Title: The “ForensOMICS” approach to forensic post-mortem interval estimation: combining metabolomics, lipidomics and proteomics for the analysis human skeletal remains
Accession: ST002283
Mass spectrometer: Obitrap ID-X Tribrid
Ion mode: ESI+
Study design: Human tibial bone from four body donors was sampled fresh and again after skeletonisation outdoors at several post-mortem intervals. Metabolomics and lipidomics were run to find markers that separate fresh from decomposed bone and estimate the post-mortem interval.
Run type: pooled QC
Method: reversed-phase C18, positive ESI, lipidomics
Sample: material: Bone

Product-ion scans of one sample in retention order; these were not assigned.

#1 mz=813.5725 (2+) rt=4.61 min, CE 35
- large (over 20%): 173.4543 / 173.4634 / 177.1118
- small (up to 20%): 138.5070 / 140.7827 / 146.6913 / 152.6195 / 161.0543 / 207.6376 / 265.1637 / 292.7226 / 392.1730 / 708.6296 / 813.5811 / 929.8079 / 972.7830 / 1036.7787 / 1371.0497 / 1459.3562

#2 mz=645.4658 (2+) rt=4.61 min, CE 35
- large (over 20%): 133.0856 / 173.4592 / 177.1119 / 645.4697
- small (up to 20%): 117.0907 / 121.7902 / 133.6920 / 134.0888 / 164.5284 / 177.1204 / 178.5384 / 180.5925 / 195.5443 / 199.1252 / 206.6569 / 215.1034 / 221.1378 / 282.7920 / 283.3083 / 459.2762 / 537.0496 / 546.2117 / 623.8917 / 625.8775 / 742.5513

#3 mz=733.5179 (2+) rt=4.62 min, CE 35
- large (over 20%): 133.0856 / 147.3597 / 173.4576 / 177.1118 / 221.1380
- small (up to 20%): 129.9431 / 131.0702 / 144.4266 / 145.5031 / 147.3407 / 147.3497 / 147.3696 / 147.3794 / 147.3882 / 185.2263 / 265.1642 / 267.1380 / 305.3890 / 309.1912 / 313.3098 / 357.3364 / 442.5571

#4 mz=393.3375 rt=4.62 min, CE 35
- large (over 20%): 65.9342 / 127.0390 / 227.8433 / 235.0080 / 269.0775 / 303.2234 / 393.3366

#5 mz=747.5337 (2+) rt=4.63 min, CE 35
- large (over 20%): 133.0856 / 173.4574 / 177.1118 / 221.1383
- small (up to 20%): 131.0703 / 173.4669 / 175.0963 / 199.1249 / 207.6382 / 219.5726 / 243.1516 / 263.4888 / 265.1653 / 287.8678 / 309.1906 / 341.3421 / 385.3689 / 410.5459 / 669.9914 / 730.5363 / 739.5180 / 899.5427 / 1004.6266 / 1168.8472 / 1212.8792 / 1301.9187 / 1344.9523 / 1487.2598

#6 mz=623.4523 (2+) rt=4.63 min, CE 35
- large (over 20%): 133.0856 / 173.4631 / 177.1119 / 221.1382
- small (up to 20%): 117.0909 / 134.0891 / 173.4537 / 199.1252 / 203.5162 / 243.1511 / 285.6683 / 313.3085 / 341.6064 / 353.2178 / 357.3376 / 503.3116 / 588.4653 / 614.9401 / 615.4393 / 723.4390 / 740.4665 / 784.4905 / 828.5154 / 828.6003 / 872.5516 / 1008.7403 / 1009.7398 / 1203.2651

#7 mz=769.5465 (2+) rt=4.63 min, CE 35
- large (over 20%): 133.0856 / 173.4613 / 177.1118 / 221.1383
- small (up to 20%): 131.0703 / 134.0891 / 175.0958 / 194.8983 / 199.1250 / 243.1509 / 265.1635 / 297.3158 / 306.3312 / 341.3414 / 353.2186 / 360.4480 / 371.2273 / 380.0916 / 385.3679 / 397.2451 / 516.9459 / 761.0381 / 761.5325 / 769.5443 / 848.0694 / 914.8856 / 1092.6770 / 1248.5940

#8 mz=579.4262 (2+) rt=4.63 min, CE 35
- large (over 20%): 133.0857 / 147.3533 / 173.4559 / 173.4655 / 177.1119 / 221.1382
- small (up to 20%): 117.0910 / 147.3327 / 147.3428 / 147.3627 / 180.5880 / 199.1248 / 203.0822 / 207.6389 / 234.7158 / 277.2137 / 279.9316 / 280.8198 / 307.8388 / 313.3105 / 313.3869 / 353.2178 / 450.7760 / 591.3635 / 693.9820 / 723.4304 / 964.7092 / 1018.2885

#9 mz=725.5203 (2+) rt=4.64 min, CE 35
- large (over 20%): 133.0856 / 173.4548 / 173.4643 / 177.1118 / 221.1380
- small (up to 20%): 124.0804 / 131.0699 / 153.1268 / 155.0983 / 199.1250 / 206.4158 / 221.3721 / 221.6889 / 318.0164 / 341.3413 / 353.2162 / 383.4604 / 385.6203 / 442.4472 / 571.5430 / 592.7501 / 600.7853 / 717.0040 / 723.1260 / 725.5221 / 828.5132 / 1063.8527 / 1256.8975

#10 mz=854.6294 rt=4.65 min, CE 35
- large (over 20%): 96.9580 / 98.0573 / 105.0698 / 162.8632 / 166.9692 / 218.8304 / 321.7464 / 471.9644

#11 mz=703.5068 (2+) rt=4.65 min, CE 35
- large (over 20%): 133.0857 / 173.4593 / 177.1119
- small (up to 20%): 122.8435 / 134.0886 / 135.3034 / 174.3736 / 175.0963 / 199.1245 / 199.6283 / 200.7027 / 221.1379 / 252.2782 / 252.5902 / 290.8464 / 294.4016 / 309.1895 / 327.2007 / 341.3419 / 386.3739 / 461.6376 / 615.5454 / 642.2380 / 807.0702 / 1225.6801

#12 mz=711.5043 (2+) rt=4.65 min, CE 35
- large (over 20%): 133.0857 / 147.3450 / 147.3548 / 147.3649 / 173.4557 / 173.4653 / 177.1119 / 221.1382
- small (up to 20%): 128.1367 / 136.1289 / 144.8547 / 147.3754 / 147.3838 / 175.2991 / 199.2527 / 219.6355 / 338.9650 / 516.9467 / 544.3793 / 856.7640
